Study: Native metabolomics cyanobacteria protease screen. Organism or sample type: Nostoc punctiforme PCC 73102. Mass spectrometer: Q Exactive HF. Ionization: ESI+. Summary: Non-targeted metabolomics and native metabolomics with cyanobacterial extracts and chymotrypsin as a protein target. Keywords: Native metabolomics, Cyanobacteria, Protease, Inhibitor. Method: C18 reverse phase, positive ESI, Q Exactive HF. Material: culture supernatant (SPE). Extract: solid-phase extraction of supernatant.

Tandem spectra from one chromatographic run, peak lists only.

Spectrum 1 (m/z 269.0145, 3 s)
"mass/charge","Height"
"55.8936","0.07"
"66.0283","0.07"
"73.0474","0.80"
"74.0463","0.08"
"75.0437","0.19"
"91.0579","1.00"
"92.0565","0.07"
"93.0540","0.28"
"97.1294","0.07"
"166.1377","0.07"
"170.1896","0.08"
"224.2079","0.10"
"228.9991","0.20"
"230.9983","0.31"
"240.9465","0.08"
"242.9424","0.07"
"250.9001","0.06"
"253.0013","0.08"
"253.9514","0.11"
"254.9568","0.43"
"266.9965","0.80"

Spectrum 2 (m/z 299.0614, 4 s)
"mass/charge","Height"
"63.9745","0.13"
"91.0576","0.22"
"100.0055","0.11"
"155.8494","0.13"
"225.0440","0.13"
"268.9981","0.38"
"285.0282","1.00"

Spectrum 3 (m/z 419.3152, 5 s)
"mass/charge","Height"
"57.0706","0.47"
"71.0862","1.00"
"85.1019","0.46"
"149.0235","0.81"
"167.0335","0.06"
"207.8389","0.04"
"286.9925","0.03"
"306.1195","0.03"

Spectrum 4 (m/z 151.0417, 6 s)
"mass/charge","Height"
"67.0549","0.20"
"73.0473","0.42"
"75.0264","0.22"
"75.0442","0.34"
"81.0702","0.32"
"91.0578","0.42"
"93.0366","0.22"
"93.0546","0.34"
"95.0337","0.27"
"95.0494","0.22"
"95.0858","0.61"
"105.0696","0.20"
"105.9495","0.17"
"109.0648","0.21"
"109.1018","0.37"
"123.0803","0.27"
"123.1171","0.23"
"133.1009","0.16"
"151.0418","1.00"

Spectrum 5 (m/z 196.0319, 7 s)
"mass/charge","Height"
"70.0654","0.80"
"191.0534","0.78"
"196.0328","1.00"

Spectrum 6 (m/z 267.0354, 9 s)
"mass/charge","Height"
"61.0111","0.03"
"73.0474","0.95"
"75.0267","0.03"
"91.0578","1.00"
"192.9834","0.03"
"211.0266","0.06"
"225.0421","0.07"
"227.0223","0.11"
"228.9766","0.02"
"229.0014","0.34"
"240.9466","0.07"
"247.0120","0.06"
"248.9904","0.03"
"250.9697","0.04"
"251.0022","0.07"
"252.9537","0.02"
"252.9831","0.27"
"253.9558","0.02"
"254.9621","0.03"
"265.0193","0.23"
"267.0352","0.26"

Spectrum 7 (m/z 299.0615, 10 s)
"mass/charge","Height"
"51.0194","0.11"
"79.9497","0.12"
"91.0576","0.13"
"143.1516","0.13"
"227.0398","0.14"
"245.7754","0.12"
"254.0912","0.14"
"268.9958","0.37"
"285.0296","1.00"

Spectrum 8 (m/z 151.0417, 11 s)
"mass/charge","Height"
"67.0545","0.20"
"73.0472","0.31"
"75.0266","0.28"
"75.0441","0.28"
"77.0238","0.20"
"81.0703","0.42"
"91.0574","0.35"
"93.0369","0.30"
"93.0545","0.34"
"95.0859","0.72"
"100.9360","0.20"
"109.1018","0.41"
"151.0405","1.00"

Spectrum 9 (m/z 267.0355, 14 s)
"mass/charge","Height"
"73.0475","0.95"
"75.0274","0.03"
"91.0579","1.00"
"192.9835","0.03"
"211.0269","0.06"
"223.0281","0.02"
"225.0419","0.05"
"227.0220","0.13"
"229.0016","0.39"
"240.9465","0.06"
"247.0132","0.06"
"248.9899","0.04"
"250.9703","0.03"
"251.0050","0.10"
"251.9761","0.02"
"252.9835","0.29"
"253.9547","0.02"
"254.9644","0.02"
"265.0199","0.21"
"267.0353","0.20"

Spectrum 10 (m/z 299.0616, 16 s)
"mass/charge","Height"
"56.0177","0.14"
"73.0473","0.13"
"91.0580","0.29"
"124.0905","0.13"
"175.0772","0.14"
"220.2095","0.27"
"268.9977","0.39"
"285.0281","1.00"

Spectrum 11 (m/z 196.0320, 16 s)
"mass/charge","Height"
"75.8547","0.65"
"84.4154","0.58"
"93.7450","0.50"
"113.7758","0.53"
"196.0318","1.00"

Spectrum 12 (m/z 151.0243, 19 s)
"mass/charge","Height"
"52.0147","0.32"
"65.9721","0.36"
"67.0549","0.50"
"70.0938","0.28"
"73.0475","0.41"
"81.0702","0.66"
"85.9755","0.32"
"95.0499","0.43"
"95.0858","0.96"
"105.0701","0.58"
"107.0854","0.46"
"109.0649","1.00"
"109.1012","0.76"
"123.0807","0.47"
"133.1006","0.32"
"151.0241","0.95"

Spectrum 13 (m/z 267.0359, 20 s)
"mass/charge","Height"
"73.0474","0.86"
"91.0578","1.00"
"188.0857","0.08"
"211.0269","0.08"
"217.2387","0.41"
"217.2644","0.09"
"224.9795","0.11"
"227.0239","0.16"
"229.0013","0.33"
"243.8894","0.13"
"247.0111","0.11"
"252.9834","0.22"
"265.0208","0.21"
"267.0319","0.13"

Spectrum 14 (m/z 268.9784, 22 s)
"mass/charge","Height"
"64.9503","0.02"
"224.2311","0.03"
"253.0255","0.02"
"254.9621","0.03"
"266.9971","0.03"
"268.9777","1.00"

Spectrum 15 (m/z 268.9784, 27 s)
"mass/charge","Height"
"120.1470","0.02"
"224.2201","0.02"
"266.9985","0.02"
"268.9777","1.00"

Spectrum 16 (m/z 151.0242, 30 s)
"mass/charge","Height"
"81.0704","0.48"
"91.0742","0.17"
"93.0702","0.20"
"95.0492","0.34"
"95.0860","0.65"
"98.9121","0.17"
"105.0704","0.26"
"107.0855","0.22"
"109.0649","0.40"
"109.1011","0.35"
"109.9593","0.20"
"117.9658","0.34"
"123.0803","0.35"
"133.0655","0.27"
"140.9831","0.24"
"151.0242","1.00"

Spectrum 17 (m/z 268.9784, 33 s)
"mass/charge","Height"
"66.0845","0.02"
"72.9028","0.02"
"78.0049","0.02"
"142.9279","0.02"
"224.2220","0.04"
"254.9631","0.03"
"267.0002","0.03"
"268.9780","1.00"

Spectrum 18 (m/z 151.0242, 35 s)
"mass/charge","Height"
"66.8899","0.24"
"67.0548","0.35"
"81.0703","0.42"
"95.0497","0.31"
"95.0857","0.80"
"105.0703","0.28"
"107.0858","0.29"
"109.0649","0.42"
"109.1012","0.32"
"117.9660","0.60"
"123.0808","0.33"
"123.1175","0.28"
"128.0194","0.33"
"133.0643","0.24"
"138.0478","0.21"
"151.0242","1.00"

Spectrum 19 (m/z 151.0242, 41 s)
"mass/charge","Height"
"75.0268","0.26"
"81.0705","0.37"
"93.0367","0.25"
"95.0859","0.49"
"105.0706","0.42"
"107.0857","0.21"
"109.0650","0.36"
"109.1017","0.36"
"117.9666","0.46"
"123.0809","0.31"
"140.9826","0.21"
"151.0246","1.00"

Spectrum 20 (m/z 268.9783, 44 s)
"mass/charge","Height"
"224.2341","0.02"
"245.8253","0.02"
"254.9610","0.02"
"268.9778","1.00"

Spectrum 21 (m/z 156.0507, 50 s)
"mass/charge","Height"
"100.1124","0.02"
"115.0242","0.12"
"133.0347","1.00"
"138.0403","0.03"
"151.0452","0.67"
"156.0512","0.65"

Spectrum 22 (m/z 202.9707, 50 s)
"mass/charge","Height"
"54.9519","0.04"
"78.8856","0.04"
"84.9602","0.19"
"88.9531","0.83"
"106.9635","0.11"
"110.0709","0.04"
"118.9862","0.07"
"126.9389","0.04"
"136.9965","0.15"
"155.0065","0.07"
"164.9911","0.29"
"171.1708","0.04"
"174.9762","0.10"
"175.0040","0.08"
"192.9865","1.00"
"193.0086","0.06"
"193.0128","0.04"
"202.9710","0.09"

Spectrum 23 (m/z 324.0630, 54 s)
"mass/charge","Height"
"69.0339","0.04"
"70.0658","0.07"
"84.0814","0.03"
"112.0510","0.12"
"122.0714","0.04"
"141.9544","0.03"
"160.0870","0.04"
"174.9930","0.07"
"193.0036","0.27"
"212.0004","0.06"
"220.0148","0.03"
"220.0376","0.09"
"230.0098","1.00"
"324.0634","0.35"

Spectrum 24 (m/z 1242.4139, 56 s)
"mass/charge","Height"
"138.0410","0.05"
"317.0854","0.04"
"335.0948","0.03"
"449.1244","0.04"
"467.1357","0.05"
"479.1375","0.03"
"520.1611","0.05"
"611.1783","0.03"
"629.1896","0.05"
"636.2125","0.02"
"652.2100","0.02"
"654.2198","0.05"
"666.2209","0.03"
"684.2325","0.05"
"786.2643","0.03"
"816.2809","0.04"
"930.3077","0.02"
"948.3135","0.12"
"978.3290","0.02"
"1080.3602","0.20"
"1110.3718","0.10"
"1242.4121","1.00"

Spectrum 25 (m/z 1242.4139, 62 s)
"mass/charge","Height"
"137.9922","0.04"
"207.9279","0.04"
"303.3210","0.08"
"317.0825","0.04"
"628.8188","0.04"
"652.2029","0.04"
"654.2180","0.06"
"684.2404","0.05"
"948.3105","0.09"
"1035.8687","0.04"
"1080.3630","0.18"
"1110.3772","0.07"
"1242.4132","1.00"

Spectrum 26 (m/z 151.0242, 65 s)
"mass/charge","Height"
"73.0474","0.25"
"79.0542","0.22"
"81.0708","0.31"
"90.9036","0.27"
"91.0579","0.48"
"95.0859","0.65"
"100.0246","0.44"
"105.0697","0.26"
"109.0651","0.40"
"109.1023","0.33"
"109.9034","0.45"
"128.0196","0.69"
"151.0241","1.00"

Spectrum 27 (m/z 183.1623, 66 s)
"mass/charge","Height"
"57.0706","0.08"
"74.0970","1.00"
"116.9662","0.03"
"130.9821","0.08"
"144.9976","0.33"
"155.9748","0.02"
"159.0134","0.03"
"160.0138","0.11"

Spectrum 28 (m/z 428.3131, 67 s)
"mass/charge","Height"
"74.0970","1.00"
"108.8517","0.05"
"117.0992","0.05"
"183.1616","0.07"
"216.9752","0.41"
"243.8106","0.05"
"303.3355","0.10"

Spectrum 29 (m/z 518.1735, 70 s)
"mass/charge","Height"
"74.0970","0.02"
"108.0558","0.05"
"109.0287","0.03"
"127.0390","0.03"
"176.0567","1.00"
"177.0645","0.07"
"178.0723","0.03"
"194.0674","0.31"
"236.0782","0.09"
"266.0890","0.02"
"274.0934","0.02"
"320.0997","0.06"
"338.1086","0.15"

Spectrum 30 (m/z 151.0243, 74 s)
"mass/charge","Height"
"67.0548","0.47"
"73.0476","0.26"
"81.0702","0.55"
"91.0573","0.27"
"93.0702","0.27"
"95.0858","0.47"
"105.0699","0.41"
"107.0854","0.30"
"109.0650","0.59"
"123.0809","0.41"
"123.9646","0.55"
"151.0239","1.00"
